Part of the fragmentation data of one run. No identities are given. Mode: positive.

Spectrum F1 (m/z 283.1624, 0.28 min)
- 166.084 <100>
- 140.068 <55>
- 283.162 <13>
- 150.077 <5>
- 164.932 <3>
- 80.948 <3>
- 167.087 <3>
- 164.920 <3>
- 96.922 <3>

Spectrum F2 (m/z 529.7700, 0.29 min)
- 169.986 <100>
- 80.948 <47>
- 181.008 <21>
- 177.024 <19>
- 191.041 <19>
- 164.030 <15>
- 120.003 <13>
- 285.902 <13>
- 177.061 <13>
- 164.931 <12>
- 150.014 <6>
- 180.003 <6>
- 238.967 <6>
- 180.894 <5>
- 355.939 <5>
- 96.922 <5>
- 135.003 <5>
- 144.987 <5>
- 287.900 <5>
- 138.906 <5>
- 176.041 <4>
- 82.945 <4>
- 104.107 <4>
- 104.992 <4>
- 206.941 <4>
- 104.008 <4>
- 398.344 <4>
- 164.919 <4>

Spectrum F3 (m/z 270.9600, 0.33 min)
- 80.948 <100>
- 234.981 <20>
- 213.000 <14>
- 214.006 <8>
- 212.975 <7>
- 140.068 <6>
- 243.003 <5>
- 62.982 <3>
- 84.960 <2>
- 261.014 <2>

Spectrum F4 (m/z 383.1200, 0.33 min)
- 203.053 <100>
- 236.998 <71>
- 169.986 <50>
- 140.068 <43>
- 132.987 <30>
- 164.920 <20>
- 207.063 <19>
- 154.969 <17>
- 80.948 <12>
- 258.980 <11>
- 214.006 <10>
- 194.022 <10>
- 191.040 <6>
- 114.066 <6>
- 62.982 <5>
- 118.086 <5>
- 135.002 <4>
- 227.007 <4>
- 164.932 <4>
- 103.013 <4>
- 142.948 <4>
- 292.118 <3>
- 214.990 <3>
- 252.195 <3>
- 147.003 <3>
- 209.039 <3>

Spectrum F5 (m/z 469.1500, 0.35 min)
- 469.154 <100>
- 123.053 <90>
- 243.094 <43>
- 143.031 <38>
- 226.069 <17>
- 130.050 <15>
- 226.045 <11>
- 349.111 <6>
- 177.033 <5>
- 241.082 <4>
- 164.920 <4>
- 275.070 <4>
- 308.010 <3>
- 146.970 <3>
- 126.067 <3>
- 372.818 <3>
- 98.076 <3>
- 192.027 <3>

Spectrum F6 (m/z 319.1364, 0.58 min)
- 227.089 <100>
- 319.136 <91>
- 86.096 <46>
- 201.123 <15>
- 115.036 <10>
- 229.118 <10>
- 205.081 <7>
- 183.112 <6>
- 228.093 <4>

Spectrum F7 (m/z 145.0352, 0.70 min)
- 122.019 <100>
- 121.966 <82>
- 84.960 <75>
- 100.112 <20>
- 62.929 <18>
- 145.035 <15>
- 102.970 <9>
- 103.955 <7>
- 97.008 <6>
- 136.035 <5>
- 85.029 <4>
- 125.986 <4>
- 104.009 <3>
- 120.024 <3>
- 135.982 <2>
- 78.997 <2>
- 120.981 <2>

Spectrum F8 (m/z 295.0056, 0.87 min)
- 248.974 <100>
- 167.002 <53>
- 185.012 <49>
- 266.984 <45>
- 230.964 <34>
- 130.065 <22>
- 148.991 <21>
- 271.990 <20>
- 56.965 <13>
- 233.977 <12>
- 290.000 <7>
- 277.966 <6>
- 249.974 <6>
- 253.979 <5>
- 208.029 <5>
- 132.081 <4>
- 262.988 <4>
- 272.992 <3>
- 126.899 <3>
- 187.028 <3>
- 55.063 <2>

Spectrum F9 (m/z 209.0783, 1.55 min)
- 84.960 <100>
- 143.997 <26>
- 125.986 <25>
- 209.079 <17>
- 149.060 <13>
- 102.970 <11>
- 178.086 <9>
- 162.055 <8>
- 167.013 <7>
- 150.092 <3>
- 85.963 <3>
- 145.000 <3>
- 163.058 <3>
- 184.969 <3>
- 186.965 <3>

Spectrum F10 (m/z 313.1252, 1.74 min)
- 313.124 <100>
- 248.900 <27>
- 84.960 <24>
- 192.910 <9>
- 290.877 <9>
- 172.894 <7>
- 311.021 <7>
- 133.086 <7>
- 56.899 <5>

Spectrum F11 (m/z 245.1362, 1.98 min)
- 245.136 <100>
- 185.071 <18>
- 213.065 <12>
- 85.028 <6>
- 218.063 <4>
- 84.960 <4>
- 187.097 <4>
- 93.025 <3>
- 203.059 <3>

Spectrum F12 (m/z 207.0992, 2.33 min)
- 84.960 <100>
- 143.997 <27>
- 125.986 <27>
- 207.099 <12>
- 102.970 <11>
- 167.013 <7>
- 190.032 <6>
- 184.969 <4>
- 162.007 <3>

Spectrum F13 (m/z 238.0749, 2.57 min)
- 215.059 <100>
- 206.118 <59>
- 59.050 <38>
- 233.070 <33>
- 238.076 <17>
- 197.049 <14>
- 178.123 <12>
- 56.965 <6>
- 215.010 <6>
- 84.960 <5>
- 154.931 <5>
- 190.952 <5>
- 172.941 <5>
- 95.085 <4>
- 156.033 <4>
- 123.044 <4>
- 195.957 <4>
- 149.061 <4>
- 155.974 <3>
- 55.940 <2>

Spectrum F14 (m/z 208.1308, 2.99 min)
- 84.960 <100>
- 125.986 <25>
- 143.997 <24>
- 208.131 <13>
- 102.970 <11>
- 167.013 <7>
- 120.981 <2>

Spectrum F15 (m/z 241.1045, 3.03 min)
- 241.104 <100>
- 95.086 <13>
- 99.044 <12>
- 71.049 <10>
- 107.085 <10>
- 81.070 <9>
- 93.070 <8>
- 69.070 <8>
- 67.055 <8>
- 85.065 <7>
- 149.097 <7>
- 114.075 <5>
- 63.974 <5>

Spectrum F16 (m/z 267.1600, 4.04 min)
- 267.157 <100>
- 107.086 <8>
- 179.106 <6>
- 133.102 <6>
- 249.147 <6>
- 81.070 <6>
- 95.086 <5>
- 109.101 <5>
- 193.122 <5>
- 97.065 <4>
- 105.070 <4>
- 99.044 <4>
- 67.055 <4>
- 189.127 <4>
- 69.070 <4>
- 71.049 <3>
- 55.055 <3>
- 69.056 <3>

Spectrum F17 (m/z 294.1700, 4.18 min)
- 138.022 <100>
- 294.170 <19>
- 262.180 <14>
- 120.011 <4>
- 84.960 <4>
- 95.085 <4>
- 276.196 <4>
- 119.086 <4>
- 105.070 <3>
- 81.070 <3>
- 109.101 <3>
- 217.122 <3>
- 121.101 <3>
- 226.220 <3>
- 135.080 <2>
- 60.967 <2>
- 55.055 <2>
- 81.037 <2>
- 67.055 <2>

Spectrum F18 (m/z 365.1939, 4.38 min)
- 365.193 <100>
- 332.222 <51>
- 138.022 <20>
- 206.928 <16>
- 333.224 <15>
- 291.155 <15>
- 347.182 <14>
- 101.060 <11>
- 153.054 <11>
- 307.149 <11>
- 274.340 <10>
- 113.923 <9>
- 93.093 <8>
- 153.067 <8>
- 61.075 <8>
- 64.076 <7>

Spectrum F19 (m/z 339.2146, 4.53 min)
- 339.214 <100>
- 320.222 <5>
- 138.881 <4>
- 306.271 <4>
- 67.055 <4>
- 277.966 <4>
- 192.191 <4>
- 206.032 <3>
- 282.055 <3>
- 313.321 <3>

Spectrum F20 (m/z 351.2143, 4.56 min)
- 351.214 <100>
- 287.116 <13>
- 305.125 <8>
- 333.203 <5>
- 269.105 <4>
- 311.154 <3>
- 223.094 <2>
- 237.111 <2>
- 148.170 <2>
- 230.227 <2>

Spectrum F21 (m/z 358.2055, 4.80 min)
- 335.189 <100>
- 317.178 <71>
- 358.205 <25>
- 353.199 <6>
- 336.190 <5>
- 240.232 <5>
- 56.965 <5>
- 317.213 <4>
- 318.178 <3>
- 111.044 <3>
- 81.070 <2>
- 272.937 <2>
- 54.968 <2>

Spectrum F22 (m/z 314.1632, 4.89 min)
- 84.960 <100>
- 273.137 <51>
- 291.147 <49>
- 314.164 <21>
- 102.970 <10>
- 97.101 <8>
- 255.127 <6>
- 83.086 <5>
- 125.986 <5>
- 245.142 <5>
- 274.140 <4>
- 56.965 <4>
- 69.070 <4>
- 95.086 <3>
- 292.151 <3>

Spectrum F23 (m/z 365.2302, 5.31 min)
- 365.230 <100>
- 250.253 <12>
- 283.158 <4>
- 206.929 <3>
- 224.941 <3>
- 301.168 <3>

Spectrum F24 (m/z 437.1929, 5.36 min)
- 437.193 <100>
- 418.295 <20>
- 419.297 <11>
- 386.269 <2>
- 273.183 <2>
- 111.044 <2>
- 193.123 <2>
- 345.016 <2>
- 58.957 <1>
- 77.944 <1>

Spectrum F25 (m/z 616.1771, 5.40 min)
- 616.177 <100>
- 557.164 <56>
- 498.149 <17>
- 558.166 <11>
- 499.152 <3>
- 59.049 <2>
- 320.727 <2>
- 89.060 <2>
- 372.739 <2>
- 516.628 <2>
- 86.059 <2>
- 322.792 <2>
- 127.999 <2>
- 180.862 <2>
- 365.197 <2>
- 314.943 <1>

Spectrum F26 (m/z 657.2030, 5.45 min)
- 616.176 <100>
- 557.164 <37>
- 617.181 <17>
- 558.166 <6>
- 498.150 <6>
- 89.060 <4>
- 657.201 <3>
- 133.086 <3>

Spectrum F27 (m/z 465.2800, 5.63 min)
- 465.281 <100>
- 345.234 <4>
- 63.036 <3>

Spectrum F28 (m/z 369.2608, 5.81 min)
- 369.260 <100>
- 85.029 <7>
- 106.086 <7>
- 56.965 <6>
- 88.076 <5>
- 133.019 <5>
- 170.081 <5>
- 67.055 <5>
- 87.067 <4>
- 51.979 <4>
- 66.045 <4>
- 75.042 <4>
- 51.906 <4>

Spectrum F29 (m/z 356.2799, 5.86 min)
- 275.059 <100>
- 293.069 <95>
- 316.085 <28>
- 231.070 <20>
- 257.049 <12>
- 298.075 <8>
- 249.081 <3>
- 315.193 <3>
- 81.070 <3>
- 219.869 <2>
- 307.083 <2>
- 309.900 <2>
- 283.070 <2>
- 332.919 <2>

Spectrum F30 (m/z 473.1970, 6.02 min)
- 473.197 <100>
- 455.186 <41>
- 319.194 <34>
- 172.952 <26>
- 154.942 <26>
- 210.968 <23>
- 136.931 <19>
- 228.978 <18>
- 337.204 <18>
- 360.221 <7>
- 192.958 <6>
- 195.968 <6>
- 190.962 <5>
- 399.156 <4>
- 320.194 <2>
- 177.958 <2>
- 233.983 <2>
- 456.192 <2>
- 355.136 <2>
- 342.921 <1>
- 158.938 <1>
- 302.369 <1>
- 308.965 <1>
- 149.063 <1>

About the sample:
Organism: Mus musculus
MS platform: Q Exactive
Material: serum
Strain: C57BL/6N
Health: healthy
Extract: methanol-water (4:1)
Treatment: control (no sleep deprivation)
Method: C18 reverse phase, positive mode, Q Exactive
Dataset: ONR Primary - plasma
